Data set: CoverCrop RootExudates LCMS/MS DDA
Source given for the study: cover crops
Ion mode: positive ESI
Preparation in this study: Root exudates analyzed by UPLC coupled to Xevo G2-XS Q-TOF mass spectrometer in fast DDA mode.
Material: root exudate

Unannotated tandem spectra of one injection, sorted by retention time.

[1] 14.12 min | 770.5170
169.1339, 7; 185.1567, 3; 207.1126, 4; 297.2474, 3; 311.2888, 3; 345.2412, 3; 357.2081, 3; 416.2147, 3; 483.3575, 2; 497.3460, 4; 498.3504, 2; 512.3445, 3; 524.3264, 2; 595.9920, 5; 653.4531, 2; 662.4513, 3; 672.2949, 3; 676.5172, 7; 721.4253, 3; 730.4098, 2; 734.1062, 5; 743.1938, 5; 753.4619, 4; 770.5212, 100

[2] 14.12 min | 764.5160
154.1201, 40; 157.1027, 47; 159.1049, 87; 161.1180, 33; 224.1627, 42; 255.1554, 35; 279.1721, 100; 285.6931, 35; 307.8061, 88; 345.1325, 30; 374.3355, 38; 410.2124, 43; 465.8337, 43; 467.8011, 30; 550.3300, 30; 576.5417, 43; 654.1063, 53; 661.4937, 30; 677.9418, 47; 711.5365, 78; 719.0807, 40; 746.6674, 30; 749.7902, 30; 750.5873, 47

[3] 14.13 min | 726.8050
157.1228, 6; 187.1173, 7; 276.1966, 6; 293.2020, 17; 396.2668, 7; 442.1248, 12; 473.3623, 7; 494.5226, 6; 501.2549, 9; 505.6810, 11; 554.8748, 7; 589.4619, 7; 597.3708, 7; 645.5050, 7; 650.5833, 6; 683.5746, 6; 685.4353, 12; 686.4359, 15; 686.4734, 17; 687.2340, 9; 696.1575, 8; 710.4644, 8; 713.4852, 8; 720.4648, 6; 726.8096, 100

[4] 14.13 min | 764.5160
57.0304, 12; 99.0800, 12; 117.0935, 20; 133.0879, 13; 195.1386, 11; 252.1984, 15; 279.1523, 13; 289.0848, 14; 378.2326, 15; 438.2965, 10; 487.3207, 14; 493.2026, 14; 508.3489, 11; 511.8423, 11; 554.8755, 19; 603.4021, 12; 612.5699, 11; 648.2438, 10; 665.4572, 20; 665.5940, 13; 679.9262, 23; 681.4529, 19; 698.3848, 11; 702.5663, 11; 723.4379, 13; 741.8245, 12; 748.3196, 13; 764.5075, 100

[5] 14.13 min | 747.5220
114.0592, 57; 167.9953, 41; 212.0556, 39; 233.1787, 41; 235.1569, 43; 255.1702, 100; 283.2647, 96; 341.2816, 37; 423.3623, 94; 435.3620, 51; 467.3069, 65; 491.2904, 61; 531.4277, 55; 623.4223, 41; 629.5308, 47; 666.9645, 41; 686.4503, 41; 717.6521, 49; 719.4694, 37; 719.4874, 37; 720.7339, 43

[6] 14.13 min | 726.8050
133.1017, 7; 140.0261, 9; 175.1273, 9; 265.1773, 7; 276.1389, 28; 448.4856, 10; 628.6015, 9; 644.9750, 11; 645.6124, 8; 663.6275, 10; 664.5422, 10; 681.5195, 13; 685.4122, 9; 692.7303, 25; 724.0931, 8; 726.8043, 100

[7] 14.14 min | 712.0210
116.0707, 100; 306.1807, 98; 412.2932, 72; 493.7330, 50; 514.3555, 43; 518.8521, 54; 523.4681, 72; 544.2987, 57; 545.3274, 39; 553.3406, 50; 595.3090, 43; 603.3960, 46; 619.4326, 41; 620.4805, 39; 620.8902, 46; 629.8868, 54; 631.5659, 59; 642.4530, 52; 670.9008, 39; 680.4476, 54; 684.4771, 59; 689.1170, 41; 693.4869, 39; 693.6677, 48; 707.9560, 46; 710.3537, 46

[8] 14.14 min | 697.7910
100.1112, 6; 115.9638, 4; 175.1321, 5; 245.1578, 4; 262.1343, 4; 292.1926, 7; 299.0952, 4; 354.3420, 4; 563.3782, 4; 584.3813, 4; 597.4625, 6; 616.8031, 4; 623.4009, 4; 651.4438, 5; 661.5113, 5; 669.1921, 8; 680.6445, 4; 684.7424, 4; 697.7877, 100

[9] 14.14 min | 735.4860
203.1825, 13; 390.9090, 23; 395.2976, 13; 406.2986, 15; 409.1745, 13; 413.1447, 13; 421.3141, 23; 439.2581, 22; 506.8658, 25; 569.4697, 14; 605.4398, 23; 653.9343, 12; 673.6288, 21; 691.4371, 12; 707.4231, 13; 709.3831, 13; 719.6170, 23; 735.4764, 100

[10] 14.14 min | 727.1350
250.1824, 14; 283.2228, 24; 354.0674, 19; 388.0267, 13; 432.9103, 13; 541.8210, 14; 620.4150, 20; 621.4323, 13; 643.4609, 30; 669.2800, 13; 676.4235, 13; 685.4321, 14; 686.4598, 25; 727.1281, 100

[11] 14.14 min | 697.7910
117.0851, 5; 143.1039, 4; 166.1656, 3; 173.1264, 4; 201.1302, 5; 275.0178, 4; 314.2558, 6; 321.1849, 4; 355.3029, 4; 391.3260, 5; 405.3847, 7; 440.3950, 4; 441.1672, 5; 484.3415, 5; 499.3299, 3; 516.3395, 3; 545.3656, 3; 548.3703, 4; 550.5450, 5; 559.4421, 5; 567.5226, 7; 572.4920, 10; 657.4706, 5; 669.4668, 9; 684.0979, 7; 697.7899, 100

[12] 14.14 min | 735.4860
159.1406, 13; 345.2831, 17; 379.2506, 10; 393.2376, 11; 418.2551, 11; 419.2626, 12; 508.3055, 14; 534.3465, 10; 550.4404, 15; 606.3951, 12; 631.2462, 13; 637.6072, 15; 645.4986, 15; 654.9272, 12; 655.5385, 11; 677.4388, 13; 694.9315, 12; 700.5845, 10; 717.6115, 14; 735.4824, 100

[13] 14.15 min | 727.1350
160.1084, 5; 175.1311, 6; 186.1286, 13; 233.1564, 5; 299.2763, 6; 334.2889, 10; 355.0754, 6; 360.2630, 5; 385.1737, 8; 411.6561, 6; 551.5259, 8; 591.3853, 6; 601.4000, 7; 635.5994, 5; 665.4025, 6; 669.3636, 7; 686.4339, 9; 727.1456, 100

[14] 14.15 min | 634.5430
156.1389, 59; 256.0527, 46; 375.1555, 59; 403.3422, 46; 405.2962, 54; 421.1324, 51; 452.2512, 59; 452.3811, 56; 507.3658, 51; 508.6756, 95; 552.9496, 72; 553.4318, 46; 591.9256, 100; 606.3578, 85; 608.3844, 72; 616.5134, 49

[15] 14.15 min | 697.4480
115.0720, 27; 117.0884, 25; 118.0902, 28; 127.1510, 24; 175.1291, 25; 186.1195, 32; 201.1717, 29; 206.2615, 38; 215.1440, 35; 256.2690, 34; 267.2002, 21; 267.2687, 29; 276.1081, 22; 289.1867, 100; 364.1518, 21; 509.4773, 27; 589.4513, 28; 634.4958, 21; 662.5726, 26

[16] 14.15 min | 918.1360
175.1364, 2; 205.1470, 2; 321.2336, 2; 536.3030, 2; 612.3828, 2; 628.7249, 2; 669.9472, 2; 696.4965, 2; 714.6885, 2; 732.5605, 3; 767.0195, 2; 840.6553, 2; 850.5681, 3; 903.8099, 2; 904.1462, 2; 909.6255, 2; 918.1291, 100

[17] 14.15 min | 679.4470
123.1173, 4; 198.1460, 4; 249.2242, 6; 277.1834, 4; 295.2319, 4; 313.3232, 4; 377.2145, 5; 379.1032, 4; 489.3158, 6; 495.3059, 6; 504.3348, 3; 513.8779, 4; 597.9485, 3; 598.5090, 3; 606.0313, 4; 623.5148, 3; 631.3901, 4; 644.5357, 6; 648.5132, 4; 661.5710, 4; 662.7308, 10; 663.4467, 5; 679.4572, 100

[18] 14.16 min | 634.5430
151.1503, 41; 161.0869, 100; 197.1289, 23; 259.2493, 44; 312.2395, 45; 348.2499, 22; 460.2484, 53; 460.7270, 28; 475.0941, 24; 509.7581, 28; 534.2046, 21; 565.2836, 26; 589.4689, 35; 607.3723, 45; 608.3598, 21; 622.9055, 23

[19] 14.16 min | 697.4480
115.0798, 28; 166.0883, 25; 186.0902, 34; 291.2184, 61; 442.0978, 34; 509.4745, 69; 553.4707, 37; 633.1480, 30; 637.3983, 100; 645.9385, 72; 673.2312, 25; 676.4894, 27; 680.6875, 37; 681.9343, 35

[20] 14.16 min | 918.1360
173.1168, 2; 472.3568, 2; 563.2020, 2; 589.4852, 2; 697.4508, 2; 728.5115, 2; 754.9683, 4; 828.8533, 2; 857.5923, 3; 901.6946, 2; 918.1256, 100

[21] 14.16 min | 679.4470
75.0396, 10; 101.0536, 10; 131.1049, 14; 166.1266, 16; 213.9786, 10; 230.1671, 44; 231.1953, 12; 232.1638, 16; 233.1725, 13; 313.2025, 12; 341.3270, 10; 351.2204, 10; 410.4131, 11; 414.3379, 10; 429.2780, 16; 429.3032, 14; 440.9440, 15; 462.3827, 10; 485.4050, 10; 519.4034, 14; 553.4415, 16; 597.9686, 10; 617.4916, 11; 625.4100, 10; 634.6928, 55; 659.4719, 11; 662.4660, 10; 679.4476, 100

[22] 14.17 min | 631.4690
139.1121, 36; 157.1023, 31; 198.1252, 30; 201.1844, 37; 223.1462, 51; 233.1725, 36; 295.2356, 28; 319.2416, 36; 347.0273, 54; 364.2276, 30; 375.2596, 28; 379.2441, 49; 380.2399, 55; 388.2268, 34; 416.2682, 39; 431.3173, 54; 454.3857, 100; 473.3086, 39; 475.2924, 30; 505.3510, 63; 511.4022, 43; 540.3704, 30; 553.3659, 28; 585.4684, 28; 586.3458, 37; 587.4633, 39; 590.8595, 30

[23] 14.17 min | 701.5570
59.0494, 34; 139.1084, 77; 187.0361, 39; 221.1568, 59; 265.1563, 34; 340.3083, 38; 375.2320, 36; 396.4052, 43; 416.1654, 41; 460.3288, 100; 503.3153, 32; 516.4185, 59; 520.4344, 41; 523.4777, 36; 529.4970, 61; 577.3434, 54; 613.4977, 32; 620.0183, 41; 654.4387, 34; 685.5447, 59

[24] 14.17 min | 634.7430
81.0717, 70; 143.0790, 64; 159.1124, 38; 301.1646, 47; 354.2727, 45; 377.3716, 47; 501.3304, 60; 524.4182, 64; 530.2691, 100; 574.4073, 43; 575.3061, 49; 590.4617, 51; 607.3748, 47; 616.5048, 38; 629.3732, 72

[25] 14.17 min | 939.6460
107.9676, 2; 187.2265, 4; 267.2643, 2; 349.2447, 2; 369.3708, 2; 422.9499, 5; 457.1046, 3; 457.3490, 13; 535.3369, 2; 612.6939, 2; 629.2619, 3; 643.8652, 2; 682.9238, 2; 686.4528, 3; 723.4700, 2; 735.5726, 3; 853.7235, 2; 855.1909, 3; 855.2305, 2; 856.1976, 6; 856.2127, 2; 898.9644, 5; 920.6985, 2; 922.5281, 3; 939.6373, 100

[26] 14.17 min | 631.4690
117.0980, 81; 133.0828, 56; 137.1328, 100; 215.0830, 63; 269.3244, 63; 283.2690, 88; 299.0539, 66; 313.2657, 78; 319.2206, 63; 321.2639, 69; 347.2077, 78; 357.7020, 56; 375.1754, 100; 387.1271, 59; 391.1759, 69; 467.3999, 66; 475.7972, 59; 485.2366, 56; 485.4439, 56; 506.4445, 69; 516.4868, 100; 563.3835, 59; 580.7294, 78; 596.5203, 72; 614.4498, 88; 621.4177, 75

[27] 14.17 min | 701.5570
101.0920, 5; 221.1366, 6; 417.2054, 7; 427.3375, 7; 431.7752, 6; 445.3128, 8; 464.1940, 6; 466.3053, 9; 473.3044, 5; 483.3054, 7; 495.4406, 8; 526.5361, 6; 570.7142, 20; 574.4216, 6; 623.4128, 5; 646.4296, 8; 658.6915, 9; 683.4620, 6; 701.5487, 100

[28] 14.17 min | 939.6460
243.1522, 8; 408.3059, 9; 418.1400, 14; 444.3384, 12; 519.2727, 8; 572.4342, 8; 631.4999, 8; 634.0818, 9; 682.7814, 8; 708.4412, 9; 855.2164, 100; 855.3323, 9; 871.0229, 11; 936.9005, 10

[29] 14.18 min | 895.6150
125.0690, 6; 497.6785, 9; 629.3174, 10; 710.0110, 9; 737.4954, 7; 741.8138, 12; 785.5334, 7; 815.6384, 8; 845.0913, 13; 852.5526, 7; 853.5322, 7; 854.0786, 15; 877.6237, 6; 895.6021, 100

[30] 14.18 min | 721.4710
117.0943, 5; 133.0608, 5; 173.1053, 6; 175.1393, 8; 203.0638, 6; 259.2478, 9; 329.1724, 6; 415.2550, 6; 420.2952, 7; 486.2885, 6; 551.7875, 6; 557.4257, 10; 563.3492, 11; 597.5777, 8; 616.0206, 8; 621.3649, 12; 629.4450, 5; 639.1995, 6; 659.5656, 6; 677.4171, 5; 677.4456, 8; 678.4308, 6; 709.7240, 6; 721.4760, 100
